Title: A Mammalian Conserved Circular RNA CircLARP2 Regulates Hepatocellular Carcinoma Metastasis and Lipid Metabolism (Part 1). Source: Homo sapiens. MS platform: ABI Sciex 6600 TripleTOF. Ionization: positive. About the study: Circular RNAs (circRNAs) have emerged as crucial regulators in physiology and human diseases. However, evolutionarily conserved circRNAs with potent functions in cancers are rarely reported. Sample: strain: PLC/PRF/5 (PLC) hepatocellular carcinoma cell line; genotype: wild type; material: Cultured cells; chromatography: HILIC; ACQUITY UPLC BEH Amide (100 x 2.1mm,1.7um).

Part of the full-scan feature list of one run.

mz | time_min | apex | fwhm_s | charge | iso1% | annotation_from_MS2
573.014 | 4.25 | 4.3e4 | 5 | 1 | 16 |
403.966 | 4.26 | 4.4e5 | 6 | 1 | 9 |
305.990 | 4.26 | 3.7e5 | 6 | 1 | 7 |
697.896 | 4.27 | 2.6e5 | 5 | 1 | 16 |
599.919 | 4.27 | 2.0e5 | 6 | 1 | 14 |
501.941 | 4.27 | 6.9e4 | 6 | 1 | 14 |
701.891 | 4.27 | 2.6e4 | 6 | 1 | 20 |
795.871 | 4.28 | 2.9e4 | 5 | 1 | 23 |
234.916 | 4.32 | 2.8e6 | 5 | 1 | 3 |
332.893 | 4.32 | 1.6e6 | 5 | 1 | 5 |
136.939 | 4.32 | 9.5e5 | 7 | 1 | 2 |
626.823 | 4.32 | 9.0e5 | 5 | 1 | 10 |
528.847 | 4.32 | 8.3e5 | 5 | 1 | 9 |
430.869 | 4.32 | 2.2e5 | 5 | 1 | 9 |
630.820 | 4.32 | 8.2e4 | 5 | 1 | 15 |
336.889 | 4.32 | 3.5e4 | 7 | - | - |
920.750 | 4.32 | 3.4e4 | 5 | 1 | 26 |
238.913 | 4.32 | 3.3e4 | 7 | - | - |
724.799 | 4.33 | 6.7e4 | 5 | 1 | 19 |
532.841 | 4.33 | 5.4e4 | 5 | 1 | 15 |
822.776 | 4.33 | 4.7e4 | 5 | 1 | 23 |
176.874 | 4.36 | 3.1e4 | 5 | - | - |
768.968 | 4.37 | 4.1e4 | 3 | - | - |
670.993 | 4.37 | 2.9e4 | 3 | - | - |
377.062 | 4.38 | 1.4e5 | 3 | 1 | 13 |
475.037 | 4.38 | 9.4e4 | 3 | 1 | 14 |
546.113 | 4.40 | 1.2e5 | 3 | - | - |
548.109 | 4.40 | 3.2e4 | 3 | 1 | 19 |
156.041 | 4.42 | 1.6e6 | 5 | 1 | 4 |
273.120 | 4.42 | 1.2e6 | 5 | 1 | 8 |
118.085 | 4.43 | 6.0e5 | 5 | 1 | 6 |
132.101 | 4.43 | 3.9e5 | 7 | 1 | 7 |
306.213 | 4.43 | 8.0e4 | 6 | 1 | 17 |
235.164 | 4.43 | 3.3e4 | 3 | - | - |
189.133 | 4.43 | 2.5e4 | 9 | 1 | 10 | C7H17N4O2+
86.095 | 4.44 | 4.7e5 | 7 | 1 | 5 |
257.146 | 4.44 | 7.7e4 | 5 | 1 | 12 |
140.067 | 4.45 | 2.9e4 | 5 | 1 | 6 |
278.064 | 4.47 | 6.1e4 | 6 | 1 | 11 |
218.137 | 4.52 | 4.0e6 | 5 | 1 | 10 |
256.094 | 4.52 | 7.1e4 | 4 | 1 | 11 |
204.085 | 4.52 | 5.0e4 | 8 | - | - | C8H14NO5+
435.264 | 4.52 | 4.8e4 | 4 | - | - | C20H39N2O8+
197.020 | 4.52 | 3.6e4 | 4 | - | - |
138.054 | 4.52 | 3.1e4 | 8 | - | - | C7H8NO2+
240.118 | 4.52 | 2.8e4 | 4 | - | - |
159.064 | 4.53 | 1.1e5 | 5 | 1 | 9 |
186.076 | 4.53 | 2.8e4 | 8 | - | - |
220.117 | 4.54 | 2.3e5 | 6 | 1 | 13 | pantothenic acid, C9H17NO5 [M+H]+
258.072 | 4.56 | 1.7e5 | 8 | 1 | 13 |
242.099 | 4.57 | 7.5e4 | 8 | - | - |
244.077 | 4.58 | 6.6e4 | 11 | 1 | 11 |
260.052 | 4.59 | 2.1e5 | 12 | 1 | 9 |
150.057 | 4.60 | 2.3e5 | 7 | 1 | 6 | Methionine, C5H11NO2S [M+H]+
133.031 | 4.60 | 1.8e5 | 7 | 1 | 6 |
104.052 | 4.60 | 5.6e4 | 7 | 1 | 7 |
137.070 | 4.64 | 3.9e5 | 9 | 1 | 6 |
120.101 | 4.65 | 4.1e4 | 11 | - | - |
145.049 | 4.71 | 3.5e4 | 6 | 1 | 7 |
162.074 | 4.72 | 3.0e5 | 6 | 1 | 6 | C6H12NO4+
130.049 | 4.72 | 1.1e5 | 6 | 1 | 5 |
116.070 | 4.72 | 8.1e4 | 6 | 1 | 7 |
84.043 | 4.72 | 5.8e4 | 6 | 1 | 4 |
206.038 | 4.73 | 2.7e4 | 6 | 1 | 8 |
222.013 | 4.74 | 5.6e4 | 6 | - | - |
437.010 | 4.75 | 4.9e4 | 3 | 1 | 12 |
237.988 | 4.77 | 3.6e5 | 4 | 1 | 6 |
534.987 | 4.77 | 3.2e4 | 3 | - | - |
433.940 | 4.78 | 7.3e4 | 4 | 1 | 10 |
335.964 | 4.78 | 7.0e4 | 3 | 1 | 9 |
176.874 | 4.78 | 5.8e4 | 5 | - | - |
225.969 | 4.78 | 4.4e4 | 5 | - | - |
629.891 | 4.78 | 3.4e4 | 4 | 1 | 15 |
218.941 | 4.78 | 3.2e4 | 6 | - | - |
727.869 | 4.79 | 3.6e4 | 4 | 1 | 18 |
610.846 | 4.79 | 3.1e4 | 5 | - | - |
630.819 | 4.83 | 7.1e4 | 7 | 1 | 14 |
724.799 | 4.83 | 6.5e4 | 7 | 1 | 19 |
822.775 | 4.83 | 4.7e4 | 7 | 1 | 20 |
532.840 | 4.83 | 4.6e4 | 9 | 1 | 12 |
336.888 | 4.83 | 3.2e4 | 9 | - | - |
920.751 | 4.83 | 2.9e4 | 6 | 1 | 26 |
238.912 | 4.83 | 2.7e4 | 10 | 1 | 7 |
234.916 | 4.84 | 2.4e6 | 9 | 1 | 3 |
332.893 | 4.84 | 1.5e6 | 9 | 1 | 5 |
136.939 | 4.84 | 9.0e5 | 11 | 1 | 2 |
626.825 | 4.84 | 8.4e5 | 7 | 1 | 9 |
528.847 | 4.84 | 8.0e5 | 7 | 1 | 9 |
430.869 | 4.84 | 2.1e5 | 8 | 1 | 8 |
532.843 | 4.84 | 4.3e4 | 8 | 1 | 13 |
591.875 | 4.87 | 3.9e4 | 6 | 1 | 20 |
393.924 | 4.87 | 3.7e4 | 7 | - | - |
781.854 | 4.87 | 2.4e4 | 7 | 1 | 25 |
683.881 | 4.88 | 2.2e5 | 7 | 1 | 18 |
295.949 | 4.88 | 9.4e4 | 7 | 1 | 10 |
453.945 | 4.88 | 9.0e4 | 6 | 1 | 17 |
687.859 | 4.88 | 5.4e4 | 5 | 1 | 21 |
355.968 | 4.88 | 3.5e4 | 7 | - | - |
491.901 | 4.88 | 3.3e4 | 6 | 1 | 15 |
257.992 | 4.89 | 5.2e5 | 6 | 1 | 9 |
193.997 | 4.89 | 5.0e5 | 7 | 1 | 5 |
389.951 | 4.89 | 2.9e5 | 6 | 1 | 10 |
291.974 | 4.89 | 2.8e5 | 7 | 1 | 8 |
585.904 | 4.89 | 1.8e5 | 7 | 1 | 14 |
295.946 | 4.89 | 8.9e4 | 6 | 1 | 11 |
487.926 | 4.89 | 5.9e4 | 7 | 1 | 13 |
740.939 | 4.89 | 4.9e4 | 6 | 1 | 24 |
642.959 | 4.89 | 3.4e4 | 5 | 1 | 23 |
511.004 | 4.89 | 2.8e4 | 6 | 1 | 20 |
447.009 | 4.90 | 4.9e4 | 7 | 1 | 17 |
349.031 | 4.90 | 4.2e4 | 6 | 1 | 14 |
72.080 | 4.90 | 2.6e4 | 7 | - | - |
447.005 | 4.92 | 4.9e4 | 8 | 1 | 16 |
165.053 | 4.93 | 4.5e4 | 7 | - | - |
136.075 | 4.93 | 4.0e4 | 8 | 1 | 6 |
182.080 | 4.94 | 5.6e4 | 8 | 1 | 10 | Tyrosine, C9H11NO3 [M+H]+
667.905 | 4.94 | 3.2e4 | 3 | 1 | 17 |
242.078 | 4.95 | 3.0e5 | 4 | 1 | 12 |
183.005 | 4.95 | 1.1e5 | 4 | 1 | 7 |
512.871 | 4.95 | 7.7e4 | 3 | 1 | 12 |
414.895 | 4.95 | 7.5e4 | 3 | 1 | 9 |
610.848 | 4.95 | 7.3e4 | 3 | 1 | 13 |
373.976 | 4.95 | 6.9e4 | 3 | - | - |
340.055 | 4.95 | 3.3e4 | 4 | 1 | 14 |
569.930 | 4.95 | 3.2e4 | 3 | - | - |
201.933 | 4.95 | 2.4e4 | 6 | - | - |
218.942 | 4.96 | 3.3e5 | 4 | 1 | 4 |
204.123 | 4.96 | 2.9e5 | 4 | 1 | 10 | Acetylcarnitine, C9H17NO4 [M+H]+
316.919 | 4.96 | 2.6e5 | 4 | 1 | 5 |
496.898 | 4.96 | 8.0e4 | 4 | - | - |
578.902 | 4.96 | 7.8e4 | 2 | - | - |
594.874 | 4.96 | 6.1e4 | 3 | - | - |
398.921 | 4.96 | 5.4e4 | 3 | - | - |
358.002 | 4.96 | 5.0e4 | 4 | - | - |
553.956 | 4.96 | 2.5e4 | 3 | - | - |
300.946 | 4.97 | 2.8e5 | 3 | - | - |
480.925 | 4.97 | 1.1e5 | 3 | 1 | 9 |
382.947 | 4.97 | 5.9e4 | 4 | 1 | 9 |
178.024 | 4.97 | 5.0e4 | 3 | - | - |
302.944 | 4.97 | 3.4e4 | 4 | - | - |
660.903 | 4.97 | 2.7e4 | 3 | - | - |
564.926 | 4.97 | 2.5e4 | 3 | - | - |
619.982 | 4.97 | 2.4e4 | 3 | - | - |
546.953 | 4.99 | 2.1e5 | 4 | 1 | 12 |
464.950 | 4.99 | 1.4e5 | 3 | 1 | 11 |
628.957 | 4.99 | 7.3e4 | 4 | 1 | 15 |
226.104 | 4.99 | 5.8e4 | 6 | 1 | 15 |
710.958 | 4.99 | 5.4e4 | 4 | 1 | 16 |
342.027 | 4.99 | 5.4e4 | 4 | 1 | 10 |
167.030 | 4.99 | 3.9e4 | 5 | - | - |
644.929 | 4.99 | 3.8e4 | 4 | - | - |
588.034 | 4.99 | 3.2e4 | 3 | 1 | 19 |
726.930 | 4.99 | 2.6e4 | 3 | - | - |
604.011 | 4.99 | 2.4e4 | 4 | - | - |
284.972 | 5.00 | 5.7e5 | 4 | 1 | 5 |
448.977 | 5.00 | 3.0e5 | 4 | 1 | 8 |
202.969 | 5.00 | 2.7e5 | 4 | 1 | 4 |
612.981 | 5.00 | 1.6e5 | 4 | 1 | 13 |
366.973 | 5.00 | 8.1e4 | 5 | - | - |
326.055 | 5.00 | 5.8e4 | 5 | 1 | 10 |
226.044 | 5.00 | 5.0e4 | 6 | 1 | 22 |
120.965 | 5.00 | 4.6e4 | 5 | - | - |
162.049 | 5.00 | 4.6e4 | 6 | 1 | 6 |
792.962 | 5.00 | 3.2e4 | 3 | 1 | 23 |
874.966 | 5.00 | 2.9e4 | 3 | 1 | 23 |
530.980 | 5.01 | 4.2e5 | 4 | 1 | 11 |
265.111 | 5.01 | 1.6e5 | 5 | 1 | 15 | C12H17N4OS+
694.984 | 5.01 | 1.2e5 | 4 | 1 | 17 |
858.989 | 5.01 | 7.0e4 | 4 | 1 | 23 |
776.987 | 5.01 | 7.0e4 | 5 | 1 | 23 |
940.992 | 5.01 | 4.2e4 | 4 | 1 | 22 |
1022.995 | 5.01 | 3.0e4 | 4 | 1 | 25 |
144.046 | 5.01 | 2.9e4 | 6 | - | - |
390.051 | 5.01 | 2.7e4 | 5 | - | - |
490.059 | 5.01 | 2.4e4 | 7 | - | - |
308.107 | 5.01 | 2.4e4 | 5 | - | - |
122.071 | 5.02 | 5.0e4 | 6 | 1 | 7 |
572.060 | 5.02 | 4.0e4 | 7 | 1 | 16 |
144.048 | 5.02 | 2.7e4 | 8 | - | - |
340.013 | 5.04 | 4.7e4 | 5 | 1 | 13 |
586.020 | 5.04 | 4.2e4 | 6 | 1 | 19 |
176.008 | 5.04 | 2.4e4 | 5 | - | - |
324.040 | 5.07 | 6.7e5 | 5 | 1 | 11 |
570.048 | 5.07 | 5.1e5 | 5 | 1 | 15 |
160.033 | 5.07 | 3.5e5 | 5 | 1 | 6 |
488.045 | 5.07 | 2.4e5 | 6 | 1 | 15 |
379.080 | 5.07 | 7.9e4 | 5 | 1 | 17 |
625.088 | 5.07 | 7.7e4 | 5 | 1 | 23 |
980.061 | 5.07 | 5.7e4 | 6 | 1 | 37 |
242.036 | 5.07 | 4.2e4 | 6 | 1 | 10 |
1062.061 | 5.07 | 4.0e4 | 6 | 1 | 37 |
543.085 | 5.07 | 3.3e4 | 5 | 1 | 21 |
707.088 | 5.07 | 3.0e4 | 5 | 1 | 28 |
116.070 | 5.07 | 2.9e4 | 6 | - | - |
652.051 | 5.08 | 1.9e5 | 5 | 1 | 19 |
734.052 | 5.08 | 1.6e5 | 5 | 1 | 20 |
816.056 | 5.08 | 1.0e5 | 6 | 1 | 28 |
898.058 | 5.08 | 9.5e4 | 5 | 1 | 30 |
406.042 | 5.08 | 5.2e4 | 5 | 1 | 20 |
870.536 | 5.09 | 2.7e4 | 6 | 1 | 20 |
829.538 | 5.09 | 2.4e4 | 6 | 1 | 18 |
433.004 | 5.11 | 2.8e6 | 22 | - | - |
830.033 | 5.14 | 4.9e4 | 3 | 1 | 23 |
912.040 | 5.14 | 4.3e4 | 4 | 1 | 25 |
994.040 | 5.14 | 2.6e4 | 4 | 1 | 40 |
584.027 | 5.15 | 1.1e5 | 3 | 1 | 18 |
502.022 | 5.15 | 9.3e4 | 3 | 1 | 16 |
666.031 | 5.15 | 8.3e4 | 3 | 1 | 21 |
748.032 | 5.15 | 8.0e4 | 3 | 1 | 22 |
338.018 | 5.15 | 7.8e4 | 3 | 1 | 11 |
174.013 | 5.15 | 5.2e4 | 3 | 1 | 7 |
420.020 | 5.15 | 4.3e4 | 3 | 1 | 15 |
606.009 | 5.15 | 3.3e4 | 4 | - | - |
256.016 | 5.15 | 3.0e4 | 4 | - | - |
515.007 | 5.16 | 5.2e6 | 20 | - | - |
688.014 | 5.16 | 2.9e4 | 4 | 1 | 19 |
598.013 | 5.18 | 2.4e5 | 19 | - | - |
352.002 | 5.18 | 3.6e4 | 23 | - | - |
844.020 | 5.19 | 2.4e5 | 15 | 1 | 24 |
680.015 | 5.19 | 2.4e5 | 18 | 1 | 26 |
517.010 | 5.19 | 1.1e5 | 21 | 1 | 17 |
843.518 | 5.19 | 6.6e4 | 13 | 1 | 16 |
925.522 | 5.19 | 6.2e4 | 12 | 1 | 19 |
927.022 | 5.19 | 3.9e4 | 15 | 1 | 20 |
761.513 | 5.19 | 3.8e4 | 12 | 1 | 19 |
602.034 | 5.19 | 3.6e4 | 3 | - | - |
885.022 | 5.19 | 3.5e4 | 12 | - | - |
1171.032 | 5.20 | 1.7e5 | 13 | 1 | 30 |
802.016 | 5.20 | 1.6e5 | 13 | 1 | 16 |
802.516 | 5.20 | 6.6e4 | 14 | - | - |
1130.529 | 5.20 | 4.4e4 | 12 | - | - |
843.019 | 5.22 | 1.4e6 | 15 | - | - |
761.016 | 5.22 | 1.2e6 | 16 | - | - |
925.022 | 5.22 | 7.5e5 | 14 | 1 | 19 |
516.008 | 5.22 | 5.4e5 | 20 | - | - |
1089.027 | 5.22 | 2.8e5 | 14 | 1 | 25 |
967.021 | 5.22 | 2.8e4 | 9 | 1 | 12 |
679.013 | 5.23 | 1.7e6 | 17 | - | - |
1089.531 | 5.23 | 4.0e4 | 12 | 1 | 30 |
772.994 | 5.23 | 2.6e4 | 18 | - | - |
690.992 | 5.23 | 2.4e4 | 18 | - | - |
1007.026 | 5.24 | 6.3e5 | 14 | 1 | 20 |
884.020 | 5.24 | 1.5e5 | 13 | 2 | 53 |
966.022 | 5.24 | 1.2e5 | 13 | 1 | 26 |
1048.025 | 5.24 | 9.6e4 | 12 | 1 | 26 |
762.018 | 5.25 | 2.1e5 | 16 | 1 | 22 |
720.013 | 5.25 | 7.7e4 | 14 | 2 | 52 |
1048.528 | 5.25 | 5.5e4 | 12 | - | - |
1130.028 | 5.26 | 7.2e4 | 12 | 1 | 42 |
435.007 | 5.26 | 6.1e4 | 18 | 1 | 11 |
271.001 | 5.26 | 6.0e4 | 24 | - | - |
966.525 | 5.26 | 6.0e4 | 13 | - | - |
599.013 | 5.26 | 5.7e4 | 20 | - | - |
1007.525 | 5.26 | 5.4e4 | 14 | - | - |
1171.532 | 5.26 | 4.0e4 | 12 | - | - |
638.010 | 5.27 | 2.3e4 | 15 | - | - |
597.011 | 5.28 | 2.1e6 | 19 | - | - |
434.007 | 5.29 | 2.5e5 | 22 | - | - |
268.999 | 5.32 | 4.9e6 | 24 | 1 | 5 |
351.000 | 5.32 | 3.7e5 | 24 | - | - |
186.995 | 5.33 | 2.1e6 | 26 | 1 | 4 |
104.991 | 5.34 | 3.6e5 | 28 | 1 | 3 |
1030.983 | 5.39 | 5.6e4 | 12 | 1 | 25 |
649.992 | 5.39 | 2.8e4 | 8 | 2 | 42 |
948.980 | 5.40 | 6.4e4 | 12 | 1 | 25 |
1112.985 | 5.40 | 4.4e4 | 16 | 1 | 29 |
567.987 | 5.40 | 3.5e4 | 13 | 1 | 10 |
731.992 | 5.40 | 3.0e4 | 18 | - | - |
866.978 | 5.42 | 7.2e4 | 12 | 1 | 23 |
448.977 | 5.42 | 2.7e4 | 14 | 1 | 22 |
608.988 | 5.42 | 2.5e4 | 18 | 2 | 48 |
702.972 | 5.44 | 8.5e4 | 10 | 1 | 18 |
456.962 | 5.44 | 5.5e4 | 9 | 1 | 16 |
620.969 | 5.45 | 8.9e4 | 9 | 1 | 15 |
538.966 | 5.45 | 8.5e4 | 9 | 1 | 14 |
784.975 | 5.45 | 8.4e4 | 12 | - | - |
284.971 | 5.47 | 4.3e4 | 12 | - | - |
374.961 | 5.47 | 4.2e4 | 11 | 1 | 10 |
292.959 | 5.48 | 1.0e5 | 11 | 1 | 7 |
202.968 | 5.48 | 2.4e4 | 11 | - | - |
226.987 | 5.49 | 3.6e4 | 11 | - | - |
128.953 | 5.50 | 8.7e4 | 10 | 1 | 2 |
544.032 | 5.53 | 2.5e4 | 3 | - | - |
298.024 | 5.54 | 1.2e5 | 3 | 1 | 7 |
327.050 | 5.54 | 1.1e5 | 4 | - | - |
356.077 | 5.55 | 2.2e5 | 3 | 1 | 9 |
134.018 | 5.55 | 1.6e5 | 4 | 1 | 3 |
256.978 | 5.55 | 4.5e4 | 4 | - | - |
689.163 | 5.55 | 3.3e4 | 2 | - | - |
578.133 | 5.55 | 3.3e4 | 2 | - | - |
285.040 | 5.55 | 3.1e4 | 5 | 1 | 8 |
234.997 | 5.55 | 3.0e4 | 4 | - | - |
398.098 | 5.56 | 8.7e4 | 2 | 1 | 13 |
509.125 | 5.56 | 2.8e4 | 3 | - | - |
335.093 | 5.56 | 2.6e4 | 5 | 1 | 13 |
287.067 | 5.58 | 8.9e4 | 4 | 1 | 9 |
440.119 | 5.58 | 4.7e4 | 4 | 1 | 14 |
170.031 | 5.58 | 2.7e4 | 8 | - | - |
176.039 | 5.59 | 2.7e5 | 7 | 1 | 5 |
651.164 | 5.59 | 2.7e4 | 5 | - | - |
154.058 | 5.60 | 6.3e5 | 6 | 1 | 5 |
136.047 | 5.60 | 4.4e5 | 6 | 1 | 6 |
329.090 | 5.60 | 2.4e5 | 5 | 1 | 11 |
307.109 | 5.60 | 2.3e5 | 5 | 1 | 12 |
482.141 | 5.60 | 1.9e5 | 5 | 1 | 19 |
285.127 | 5.60 | 1.5e5 | 6 | 1 | 13 |
460.159 | 5.60 | 4.7e4 | 5 | 1 | 23 |
132.076 | 5.61 | 2.4e6 | 6 | 1 | 4 | C4H10N3O2+
635.190 | 5.61 | 1.4e5 | 4 | 1 | 19 |
90.054 | 5.61 | 1.2e5 | 6 | 1 | 5 | C3H8NO2+
788.242 | 5.61 | 9.4e4 | 4 | 1 | 29 |
263.145 | 5.61 | 7.0e4 | 6 | 1 | 15 | C8H19N6O4+
438.175 | 5.61 | 5.2e4 | 5 | 1 | 17 |
941.296 | 5.61 | 3.1e4 | 5 | 1 | 49 |
345.064 | 5.62 | 3.0e4 | 5 | 1 | 10 |
498.114 | 5.62 | 2.9e4 | 5 | - | - |
416.193 | 5.62 | 2.9e4 | 7 | 1 | 20 |
337.146 | 5.67 | 3.0e4 | 3 | 1 | 14 |
184.093 | 5.68 | 1.2e5 | 4 | 1 | 8 |
125.021 | 5.68 | 2.4e4 | 5 | 1 | 6 |
323.216 | 5.70 | 8.7e4 | 3 | 1 | 19 | C14H31N2O6+
345.198 | 5.70 | 4.7e4 | 4 | 1 | 20 | C14H30N2NaO6+
200.067 | 5.70 | 2.4e4 | 6 | - | - |
162.112 | 5.71 | 3.1e6 | 5 | 1 | 6 |
164.028 | 5.71 | 9.1e4 | 11 | 1 | 7 |
118.061 | 5.71 | 3.5e4 | 6 | 1 | 8 |
587.145 | 5.73 | 3.3e4 | 7 | 1 | 28 |
74.060 | 5.74 | 1.3e5 | 11 | 1 | 4 |
120.065 | 5.75 | 2.6e5 | 10 | 1 | 6 | threonine, C4H9NO3 [M+H]+
102.054 | 5.75 | 1.0e5 | 11 | 1 | 6 |
305.068 | 5.75 | 7.9e4 | 10 | 1 | 13 |
351.069 | 5.76 | 1.1e5 | 7 | 1 | 15 |
446.107 | 5.76 | 9.1e4 | 10 | - | - |
146.091 | 5.76 | 2.7e4 | 5 | - | - | 4-guanidinobutanoic acid, C5H11N3O2 [M+H]+
335.093 | 5.77 | 2.2e5 | 7 | 1 | 14 |
295.126 | 5.77 | 2.5e4 | 5 | 1 | 22 |
144.101 | 5.79 | 1.4e5 | 5 | 1 | 8 |
197.089 | 5.81 | 6.9e4 | 7 | 1 | 8 |
129.065 | 5.82 | 4.2e5 | 6 | 1 | 5 | C5H9N2O2+
83.059 | 5.82 | 1.2e5 | 6 | 1 | 4 |
247.056 | 5.82 | 6.0e4 | 4 | - | - |
269.038 | 5.82 | 3.8e4 | 4 | 1 | 9 |
175.108 | 5.83 | 4.4e4 | 6 | 1 | 10 | C7H15N2O3+
291.021 | 5.83 | 2.7e4 | 4 | - | - |
156.076 | 5.89 | 3.5e4 | 7 | - | - |
184.072 | 5.90 | 2.8e4 | 9 | 1 | 6 | C5H15NO4P+
261.144 | 5.91 | 9.5e4 | 5 | 1 | 12 |
148.042 | 5.91 | 4.8e4 | 7 | 1 | 7 | C5H10NO2S+
283.125 | 5.91 | 3.9e4 | 5 | 1 | 15 |
365.103 | 5.94 | 3.9e4 | 4 | 1 | 15 |
381.076 | 5.94 | 2.4e4 | 5 | 1 | 13 |
1048.821 | 5.94 | 2.4e4 | 5 | 2 | 88 |
217.128 | 5.96 | 2.8e5 | 6 | 1 | 11 |
229.153 | 5.96 | 2.6e4 | 5 | 1 | 12 |
406.131 | 5.98 | 1.6e5 | 6 | 1 | 13 |
422.105 | 5.99 | 8.4e4 | 5 | 1 | 14 |
87.043 | 5.99 | 3.4e4 | 12 | 1 | 5 | C4H7O2+
104.069 | 5.99 | 3.3e4 | 6 | 1 | 5 |
261.144 | 6.03 | 8.6e4 | 5 | 1 | 11 |
241.154 | 6.03 | 8.0e4 | 5 | 1 | 12 |
283.125 | 6.03 | 2.5e4 | 5 | 1 | 14 |
231.168 | 6.05 | 9.3e4 | 6 | 1 | 18 |
231.171 | 6.06 | 7.6e4 | 5 | - | - |
146.116 | 6.09 | 1.9e6 | 6 | 1 | 6 |
406.130 | 6.15 | 3.7e4 | 3 | - | - |
422.104 | 6.15 | 2.6e4 | 3 | - | - |
170.091 | 6.16 | 8.6e4 | 5 | - | - | C7H12N3O2+
279.100 | 6.16 | 8.6e4 | 5 | - | - |
124.086 | 6.16 | 3.7e4 | 5 | 1 | 7 |
285.153 | 6.16 | 3.3e4 | 3 | 1 | 16 |
483.108 | 6.16 | 2.4e4 | 3 | 1 | 19 |
160.132 | 6.20 | 3.0e5 | 5 | 1 | 8 |
361.207 | 6.21 | 6.0e4 | 7 | 1 | 17 |
104.106 | 6.22 | 2.0e5 | 7 | 1 | 7 | C5H14NO+
343.198 | 6.22 | 5.7e4 | 4 | - | - |
258.109 | 6.23 | 9.6e6 | 6 | 1 | 7 |
537.193 | 6.23 | 8.4e5 | 8 | 1 | 21 | C16H40N2NaO12P2+
794.296 | 6.23 | 5.8e5 | 6 | 1 | 26 |
343.195 | 6.23 | 4.8e4 | 6 | - | - |
515.212 | 6.24 | 1.3e6 | 4 | 1 | 17 | C16H41N2O12P2+
1051.396 | 6.24 | 4.9e4 | 4 | 1 | 37 |
772.314 | 6.24 | 4.1e4 | 4 | - | - |
257.313 | 6.24 | 4.0e4 | 6 | - | - |
810.266 | 6.24 | 3.2e4 | 6 | 1 | 34 |
553.165 | 6.25 | 8.8e4 | 8 | 1 | 22 | C16H40KN2O12P2+
665.743 | 6.25 | 2.9e4 | 4 | 2 | 43 |
291.118 | 6.28 | 4.3e4 | 6 | 1 | 17 | C11H19N2O7+
249.052 | 6.29 | 1.6e5 | 7 | - | - |
271.035 | 6.30 | 3.9e4 | 6 | 1 | 10 | C8H12N2NaO5S+
296.065 | 6.33 | 3.2e5 | 7 | 1 | 10 | C8H20NO6P [M+K]+
280.092 | 6.34 | 1.4e6 | 5 | 1 | 8 |
311.123 | 6.34 | 7.2e4 | 6 | 1 | 18 | C14H19N2O6+
221.017 | 6.34 | 4.0e4 | 12 | - | - |
198.085 | 6.35 | 2.7e4 | 6 | 1 | 13 |
467.132 | 6.35 | 2.6e4 | 4 | 1 | 24 |
192.074 | 6.35 | 2.5e4 | 6 | - | - |
203.052 | 6.36 | 3.8e5 | 4 | 1 | 5 |
247.128 | 6.36 | 9.8e4 | 5 | 1 | 13 |
389.046 | 6.37 | 3.7e4 | 5 | 1 | 17 |
124.086 | 6.38 | 4.2e4 | 17 | 1 | 8 | C6H10N3+
